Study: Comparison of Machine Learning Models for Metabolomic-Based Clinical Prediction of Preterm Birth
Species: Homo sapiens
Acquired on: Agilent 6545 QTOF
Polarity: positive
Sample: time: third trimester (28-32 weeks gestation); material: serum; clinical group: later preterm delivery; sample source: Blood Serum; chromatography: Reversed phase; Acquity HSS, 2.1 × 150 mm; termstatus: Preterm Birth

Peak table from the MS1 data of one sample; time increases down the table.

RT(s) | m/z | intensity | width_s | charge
20 | 77.998 | 5.1e2 | 9 | -
45 | 73.532 | 2.7e3 | 3 | -
45 | 91.014 | 2.1e3 | 3 | -
45 | 126.999 | 1.3e3 | 3 | -
45 | 74.032 | 6.2e2 | 2 | -
45 | 157.083 | 1.2e3 | 24 | -
45 | 168.025 | 1.0e3 | 3 | -
45 | 66.018 | 6.7e2 | 3 | -
46 | 68.982 | 8.1e2 | 3 | -
46 | 309.164 | 2.5e3 | 2 | -
46 | 130.086 | 2.0e3 | 2 | -
46 | 295.149 | 1.1e3 | 2 | -
46 | 133.097 | 9.2e2 | 2 | -
46 | 116.070 | 8.3e2 | 2 | -
46 | 156.077 | 7.0e2 | 4 | -
47 | 310.186 | 8.8e2 | 3 | -
47 | 331.146 | 6.7e2 | 3 | -
47 | 204.956 | 5.7e2 | 2 | -
47 | 340.930 | 5.2e2 | 2 | -
47 | 220.934 | 5.2e2 | 2 | -
47 | 272.944 | 9.6e2 | 2 | -
47 | 169.094 | 7.4e2 | 4 | -
47 | 243.941 | 6.3e2 | 2 | -
48 | 156.042 | 6.5e2 | 3 | -
48 | 189.160 | 2.5e3 | 4 | 1
48 | 287.070 | 5.7e2 | 3 | -
48 | 608.872 | 5.6e2 | 3 | -
49 | 177.061 | 7.0e2 | 3 | -
49 | 212.040 | 6.6e2 | 4 | -
49 | 353.128 | 6.4e2 | 3 | -
49 | 259.064 | 5.6e2 | 3 | -
49 | 327.050 | 1.4e3 | 3 | -
49 | 106.951 | 7.2e2 | 4 | -
49 | 906.823 | 3.0e3 | 2 | 1
49 | 446.886 | 2.0e3 | 3 | -
49 | 974.810 | 1.9e3 | 2 | -
49 | 310.911 | 1.5e3 | 3 | -
49 | 582.860 | 9.9e2 | 2 | -
49 | 668.867 | 9.7e2 | 2 | -
49 | 786.822 | 9.1e2 | 2 | -
49 | 736.854 | 8.3e2 | 2 | -
49 | 676.857 | 8.1e2 | 3 | -
49 | 804.841 | 6.9e2 | 2 | -
49 | 744.844 | 6.4e2 | 3 | -
49 | 854.808 | 6.3e2 | 2 | -
49 | 600.879 | 5.5e2 | 2 | -
49 | 872.828 | 5.2e2 | 2 | -
50 | 378.899 | 2.1e3 | 3 | -
50 | 448.177 | 1.3e3 | 1 | -
50 | 514.873 | 1.2e3 | 3 | -
50 | 650.847 | 1.1e3 | 2 | -
50 | 174.937 | 1.0e3 | 3 | -
50 | 718.834 | 9.2e2 | 2 | -
50 | 221.018 | 3.1e3 | 3 | -
50 | 364.052 | 1.4e3 | 3 | -
50 | 454.201 | 1.1e3 | 1 | -
50 | 552.039 | 1.1e3 | 2 | -
50 | 484.052 | 3.0e3 | 3 | -
50 | 556.857 | 2.2e3 | 1 | -
50 | 692.833 | 1.6e3 | 1 | -
51 | 420.883 | 3.1e3 | 1 | -
51 | 352.896 | 3.1e3 | 1 | -
51 | 488.870 | 2.1e3 | 1 | -
51 | 553.166 | 1.4e3 | 2 | -
51 | 422.880 | 9.3e2 | 1 | -
51 | 546.829 | 7.8e2 | 1 | -
51 | 354.893 | 7.5e2 | 2 | -
51 | 232.896 | 1.8e3 | 2 | -
51 | 410.854 | 1.2e3 | 2 | -
51 | 284.909 | 1.0e3 | 2 | -
51 | 478.842 | 7.7e2 | 1 | -
51 | 234.894 | 7.4e2 | 2 | -
51 | 412.851 | 6.4e2 | 2 | -
51 | 342.867 | 8.7e2 | 2 | -
51 | 274.880 | 7.6e2 | 3 | -
51 | 402.822 | 5.5e2 | 2 | -
52 | 208.890 | 9.6e2 | 3 | -
52 | 400.826 | 6.6e2 | 2 | -
52 | 206.894 | 1.6e3 | 3 | -
52 | 317.157 | 1.0e3 | 2 | -
53 | 266.849 | 5.2e2 | 2 | -
53 | 200.068 | 6.9e2 | 1 | -
53 | 264.851 | 6.5e2 | 2 | -
54 | 98.058 | 7.2e2 | 3 | -
54 | 60.080 | 5.6e2 | 7 | -
54 | 383.114 | 1.8e3 | 7 | -
55 | 193.154 | 2.6e3 | 2 | -
55 | 219.026 | 2.3e3 | 5 | -
55 | 151.144 | 2.0e3 | 2 | -
55 | 90.091 | 1.8e3 | 17 | -
55 | 189.134 | 1.4e3 | 3 | -
55 | 76.076 | 1.1e3 | 5 | -
55 | 372.736 | 1.0e3 | 3 | -
55 | 430.695 | 7.3e2 | 3 | -
55 | 432.692 | 6.8e2 | 4 | -
55 | 446.669 | 5.4e2 | 2 | -
55 | 94.065 | 1.7e3 | 4 | -
55 | 198.862 | 1.5e3 | 4 | -
55 | 96.922 | 1.4e3 | 6 | -
55 | 152.022 | 1.0e3 | 4 | -
55 | 374.733 | 8.6e2 | 3 | -
55 | 396.007 | 8.5e2 | 7 | -
55 | 316.775 | 8.0e2 | 3 | -
55 | 98.919 | 6.9e2 | 6 | -
55 | 312.781 | 6.7e2 | 3 | -
55 | 378.924 | 5.8e2 | 6 | -
55 | 370.739 | 5.0e2 | 4 | -
55 | 80.947 | 3.3e3 | 7 | -
55 | 256.820 | 2.7e3 | 4 | -
55 | 254.823 | 2.1e3 | 4 | -
55 | 314.778 | 1.3e3 | 4 | -
55 | 82.945 | 9.9e2 | 7 | -
55 | 60.055 | 8.9e2 | 10 | -
55 | 154.058 | 7.4e2 | 8 | -
56 | 196.864 | 1.3e3 | 5 | -
56 | 258.817 | 1.0e3 | 4 | -
56 | 318.968 | 9.1e2 | 6 | -
56 | 388.710 | 5.7e2 | 3 | -
56 | 398.004 | 5.3e2 | 6 | -
56 | 272.794 | 5.0e2 | 4 | -
56 | 74.096 | 1.7e3 | 4 | -
56 | 219.170 | 1.5e3 | 4 | -
56 | 320.966 | 6.0e2 | 6 | -
57 | 261.011 | 9.7e2 | 7 | -
57 | 376.927 | 5.5e2 | 6 | -
57 | 214.141 | 3.1e3 | 3 | -
57 | 110.059 | 6.7e2 | 7 | -
58 | 271.214 | 2.1e3 | 3 | -
58 | 102.127 | 1.4e3 | 6 | -
58 | 143.117 | 1.1e3 | 4 | -
58 | 365.299 | 9.6e2 | 3 | -
58 | 153.102 | 9.5e2 | 4 | -
58 | 273.211 | 7.2e2 | 4 | -
58 | 162.050 | 6.1e2 | 3 | -
58 | 154.085 | 2.2e3 | 8 | -
58 | 276.216 | 1.8e3 | 4 | -
58 | 208.154 | 1.0e3 | 5 | -
58 | 270.957 | 8.0e2 | 4 | -
58 | 158.118 | 3.9e3 | 6 | 1
58 | 180.101 | 1.7e3 | 6 | -
58 | 123.091 | 1.0e3 | 5 | -
58 | 302.125 | 8.3e2 | 8 | -
58 | 156.101 | 5.0e2 | 8 | -
59 | 203.140 | 1.3e3 | 7 | -
59 | 164.118 | 1.2e3 | 7 | -
59 | 116.106 | 9.1e2 | 8 | -
59 | 169.058 | 8.7e2 | 9 | -
59 | 217.154 | 7.3e2 | 8 | -
59 | 215.175 | 6.7e2 | 3 | -
59 | 129.102 | 6.3e2 | 9 | -
59 | 178.085 | 5.3e2 | 8 | -
59 | 241.154 | 2.0e3 | 7 | 1
59 | 147.076 | 1.8e3 | 12 | -
59 | 174.123 | 1.7e3 | 7 | -
59 | 176.127 | 9.4e2 | 8 | -
59 | 230.063 | 5.2e2 | 10 | -
59 | 158.153 | 1.5e3 | 7 | -
59 | 231.144 | 5.9e2 | 5 | -
60 | 215.139 | 8.2e2 | 8 | -
60 | 208.069 | 1.8e3 | 9 | -
60 | 182.081 | 1.7e3 | 8 | -
60 | 141.068 | 9.5e2 | 11 | -
60 | 317.157 | 5.4e2 | 6 | -
60 | 211.107 | 5.2e2 | 8 | -
60 | 230.158 | 1.8e3 | 7 | 1
60 | 129.065 | 1.0e3 | 10 | -
60 | 178.107 | 9.7e2 | 9 | -
60 | 128.070 | 6.2e2 | 13 | -
61 | 213.123 | 3.3e3 | 7 | -
61 | 160.036 | 1.4e3 | 8 | -
61 | 120.065 | 1.0e3 | 13 | -
61 | 170.079 | 8.1e2 | 12 | -
61 | 282.118 | 5.5e2 | 10 | -
61 | 174.014 | 5.2e2 | 7 | -
61 | 142.047 | 7.6e2 | 10 | -
61 | 152.069 | 6.5e2 | 10 | -
61 | 172.040 | 6.3e2 | 7 | -
61 | 115.069 | 2.7e3 | 10 | -
61 | 158.091 | 5.5e2 | 8 | -
62 | 72.081 | 2.8e3 | 10 | -
62 | 216.098 | 1.5e3 | 10 | -
62 | 260.113 | 1.5e3 | 11 | -
62 | 220.117 | 1.3e3 | 9 | -
62 | 188.128 | 1.2e3 | 9 | -
62 | 291.104 | 9.7e2 | 9 | -
62 | 142.086 | 8.1e2 | 8 | -
62 | 102.091 | 7.8e2 | 6 | -
62 | 156.138 | 7.0e2 | 10 | -
62 | 232.117 | 6.2e2 | 10 | -
62 | 187.090 | 6.0e2 | 9 | -
62 | 167.089 | 5.6e2 | 10 | -
62 | 186.112 | 1.6e3 | 8 | -
62 | 190.107 | 1.2e3 | 8 | -
62 | 156.063 | 1.0e3 | 8 | -
62 | 204.124 | 8.6e2 | 10 | -
62 | 202.108 | 8.1e2 | 9 | -
62 | 262.127 | 7.9e2 | 9 | -
62 | 219.083 | 7.6e2 | 8 | -
62 | 212.089 | 5.8e2 | 12 | -
62 | 214.070 | 2.6e3 | 8 | -
62 | 150.058 | 1.8e3 | 9 | -
62 | 231.083 | 1.8e3 | 9 | -
62 | 159.028 | 8.7e2 | 10 | -
62 | 217.120 | 6.3e2 | 8 | -
62 | 137.048 | 5.9e2 | 15 | -
62 | 202.082 | 5.8e2 | 11 | -
62 | 98.096 | 5.1e2 | 9 | -
63 | 169.035 | 3.6e3 | 8 | 1
63 | 160.097 | 9.0e2 | 10 | -
63 | 242.111 | 7.2e2 | 8 | -
63 | 152.031 | 6.9e2 | 8 | -
63 | 172.096 | 9.0e2 | 7 | -
63 | 146.092 | 7.3e2 | 9 | -
63 | 127.047 | 1.6e3 | 8 | -
63 | 198.074 | 1.4e3 | 11 | -
63 | 240.083 | 1.2e3 | 9 | -
63 | 205.048 | 8.4e2 | 8 | -
63 | 214.127 | 5.5e2 | 4 | -
63 | 134.026 | 5.3e2 | 12 | -
64 | 126.055 | 2.4e3 | 18 | -
64 | 192.086 | 1.9e3 | 10 | -
64 | 188.092 | 1.0e3 | 9 | -
64 | 249.036 | 5.7e2 | 11 | -
64 | 289.088 | 9.9e2 | 9 | -
64 | 200.089 | 8.4e2 | 11 | -
64 | 70.065 | 7.0e2 | 8 | -
64 | 324.127 | 5.7e2 | 8 | -
64 | 117.073 | 1.1e3 | 10 | -
64 | 228.084 | 7.0e2 | 12 | -
65 | 187.057 | 2.3e3 | 12 | -
65 | 217.068 | 1.5e3 | 11 | -
65 | 234.066 | 7.4e2 | 13 | -
66 | 173.042 | 7.8e2 | 12 | -
66 | 175.048 | 7.6e2 | 8 | -
66 | 140.031 | 5.2e2 | 11 | -
66 | 294.153 | 5.5e2 | 12 | -
67 | 154.047 | 2.5e3 | 9 | -
67 | 224.936 | 5.9e2 | 7 | -
68 | 261.021 | 1.8e3 | 9 | -
68 | 114.091 | 5.3e2 | 5 | -
68 | 98.984 | 1.2e3 | 10 | -
69 | 223.048 | 9.2e2 | 10 | -
69 | 182.950 | 8.7e2 | 8 | -
69 | 194.556 | 6.1e2 | 9 | -
69 | 100.075 | 5.8e2 | 9 | -
70 | 229.067 | 3.0e3 | 7 | -
70 | 172.956 | 6.2e2 | 9 | -
70 | 156.036 | 1.6e3 | 8 | -
70 | 104.039 | 1.0e3 | 7 | -
71 | 209.059 | 1.5e3 | 7 | -
71 | 131.929 | 1.2e3 | 9 | -
71 | 238.013 | 1.5e3 | 7 | -
71 | 202.059 | 6.4e2 | 7 | -
71 | 94.504 | 1.3e3 | 7 | -
72 | 112.530 | 2.5e3 | 8 | -
72 | 103.023 | 2.1e3 | 8 | -
72 | 114.025 | 9.8e2 | 7 | -
72 | 157.083 | 6.3e2 | 7 | -
73 | 193.997 | 1.1e3 | 6 | -
73 | 81.009 | 9.8e2 | 6 | -
73 | 188.000 | 9.8e2 | 7 | -
73 | 270.107 | 6.9e2 | 7 | -
73 | 215.069 | 9.9e2 | 3 | -
73 | 137.019 | 7.8e2 | 5 | -
73 | 286.043 | 7.8e2 | 5 | -
73 | 120.014 | 5.8e2 | 8 | -
73 | 85.498 | 5.6e2 | 7 | -
73 | 269.053 | 3.3e3 | 4 | -
73 | 86.517 | 2.0e3 | 5 | -
73 | 66.004 | 1.5e3 | 7 | -
73 | 136.047 | 1.3e3 | 3 | -
73 | 132.004 | 7.9e2 | 3 | -
73 | 158.047 | 7.9e2 | 6 | -
73 | 191.971 | 6.4e2 | 4 | -
73 | 145.047 | 5.5e2 | 4 | -
73 | 147.030 | 5.3e2 | 6 | -
74 | 140.068 | 3.7e3 | 3 | -
74 | 192.979 | 2.5e3 | 4 | -
74 | 112.990 | 8.7e2 | 7 | -
74 | 313.079 | 1.2e3 | 2 | -
74 | 324.127 | 9.0e2 | 4 | -
75 | 221.032 | 3.6e3 | 9 | -
75 | 207.044 | 6.0e2 | 9 | -
75 | 219.084 | 2.0e3 | 7 | -
75 | 208.068 | 1.2e3 | 4 | -
75 | 230.063 | 1.2e3 | 4 | -
75 | 196.042 | 7.8e2 | 7 | -
75 | 167.090 | 6.4e2 | 3 | -
75 | 315.001 | 6.0e2 | 6 | -
75 | 391.075 | 5.8e2 | 6 | -
75 | 302.120 | 2.8e3 | 4 | 1
75 | 152.031 | 2.0e3 | 3 | -
75 | 126.066 | 1.8e3 | 3 | -
75 | 287.650 | 1.4e3 | 4 | -
75 | 293.169 | 1.3e3 | 2 | -
75 | 172.040 | 1.2e3 | 7 | -
75 | 247.077 | 1.1e3 | 7 | -
75 | 381.135 | 1.1e3 | 3 | -
75 | 194.618 | 1.1e3 | 4 | -
75 | 318.078 | 9.9e2 | 4 | -
75 | 284.169 | 9.2e2 | 2 | -
75 | 98.096 | 8.2e2 | 4 | -
75 | 263.108 | 7.5e2 | 6 | -
75 | 245.074 | 7.2e2 | 2 | -
75 | 176.127 | 6.9e2 | 5 | -
75 | 190.143 | 6.9e2 | 4 | -
75 | 233.981 | 5.7e2 | 6 | -
75 | 277.089 | 5.6e2 | 5 | -
75 | 56.049 | 5.6e2 | 4 | -
75 | 325.159 | 5.1e2 | 2 | -
76 | 95.049 | 3.5e3 | 3 | -
76 | 148.096 | 3.1e3 | 3 | -
76 | 158.117 | 3.1e3 | 3 | -
76 | 102.127 | 2.8e3 | 3 | -
76 | 344.132 | 2.8e3 | 3 | 1
76 | 104.053 | 2.2e3 | 3 | -
76 | 204.063 | 2.0e3 | 3 | -
76 | 200.102 | 1.8e3 | 2 | -
76 | 110.059 | 1.7e3 | 4 | -
76 | 232.117 | 1.6e3 | 3 | -
76 | 152.069 | 1.6e3 | 4 | -
76 | 160.097 | 1.5e3 | 3 | -
76 | 203.138 | 1.5e3 | 3 | -
76 | 267.058 | 1.5e3 | 3 | -
76 | 219.098 | 1.4e3 | 2 | -
76 | 206.138 | 1.4e3 | 3 | -
76 | 231.047 | 1.3e3 | 3 | -
76 | 142.086 | 1.3e3 | 3 | -
76 | 172.096 | 1.3e3 | 3 | -
76 | 102.055 | 1.3e3 | 4 | -
76 | 146.081 | 1.3e3 | 3 | -
76 | 312.109 | 1.2e3 | 3 | -
76 | 171.149 | 1.2e3 | 4 | -
76 | 172.133 | 1.2e3 | 4 | -
76 | 184.107 | 1.2e3 | 4 | -
76 | 234.097 | 1.2e3 | 3 | -
76 | 240.083 | 9.8e2 | 4 | -
76 | 337.061 | 9.5e2 | 2 | -
76 | 254.124 | 9.0e2 | 2 | -
76 | 219.017 | 8.8e2 | 6 | -
76 | 179.081 | 8.4e2 | 6 | -
76 | 204.086 | 8.3e2 | 3 | -
76 | 245.150 | 8.1e2 | 3 | -
76 | 112.050 | 8.0e2 | 3 | -
76 | 359.044 | 7.7e2 | 2 | -
76 | 308.132 | 7.7e2 | 4 | -
76 | 328.221 | 7.5e2 | 4 | -
76 | 140.031 | 6.8e2 | 4 | -
76 | 247.129 | 6.8e2 | 3 | -
76 | 297.012 | 6.5e2 | 3 | -
76 | 114.091 | 6.3e2 | 6 | -
76 | 110.069 | 6.1e2 | 4 | -
76 | 339.138 | 6.1e2 | 3 | -
76 | 252.987 | 6.1e2 | 4 | -
76 | 245.122 | 5.7e2 | 1 | -
76 | 293.242 | 5.6e2 | 3 | -
76 | 386.200 | 5.5e2 | 2 | -
76 | 282.118 | 5.4e2 | 6 | -
76 | 211.068 | 5.4e2 | 4 | -
76 | 253.117 | 5.2e2 | 5 | -
76 | 274.099 | 5.1e2 | 2 | -
76 | 188.127 | 3.7e3 | 3 | -
76 | 186.112 | 3.6e3 | 3 | -
76 | 260.112 | 3.3e3 | 3 | -
76 | 154.085 | 3.0e3 | 6 | -
76 | 241.154 | 3.0e3 | 7 | -
76 | 204.124 | 2.7e3 | 4 | -
76 | 166.085 | 2.5e3 | 4 | -
76 | 180.101 | 2.5e3 | 4 | -
76 | 153.040 | 2.5e3 | 3 | -
76 | 176.091 | 2.4e3 | 3 | -
76 | 215.175 | 2.2e3 | 3 | -
76 | 205.068 | 2.2e3 | 5 | 1
76 | 311.195 | 2.1e3 | 4 | 1
76 | 153.065 | 2.1e3 | 5 | -
76 | 244.126 | 2.0e3 | 3 | -
76 | 318.118 | 2.0e3 | 2 | 1
76 | 146.117 | 1.9e3 | 4 | -
76 | 191.018 | 1.8e3 | 3 | -
76 | 226.107 | 1.7e3 | 4 | -
76 | 198.112 | 1.6e3 | 3 | -
76 | 289.088 | 1.6e3 | 6 | -
76 | 100.075 | 1.4e3 | 3 | -
76 | 388.228 | 1.4e3 | 3 | -
76 | 227.103 | 1.3e3 | 3 | -
76 | 138.090 | 1.3e3 | 4 | -
76 | 143.032 | 1.2e3 | 9 | -
76 | 305.082 | 1.2e3 | 3 | -
76 | 113.033 | 1.2e3 | 4 | -
76 | 337.145 | 1.2e3 | 6 | -
76 | 227.138 | 1.2e3 | 3 | -
76 | 114.055 | 1.1e3 | 3 | -
76 | 216.122 | 1.0e3 | 3 | -
76 | 230.111 | 1.0e3 | 3 | -
76 | 200.125 | 1.0e3 | 4 | -
76 | 222.132 | 9.3e2 | 4 | -
76 | 190.052 | 9.0e2 | 3 | -
76 | 246.097 | 8.9e2 | 3 | -
76 | 170.081 | 8.8e2 | 3 | -
76 | 116.106 | 8.8e2 | 4 | -
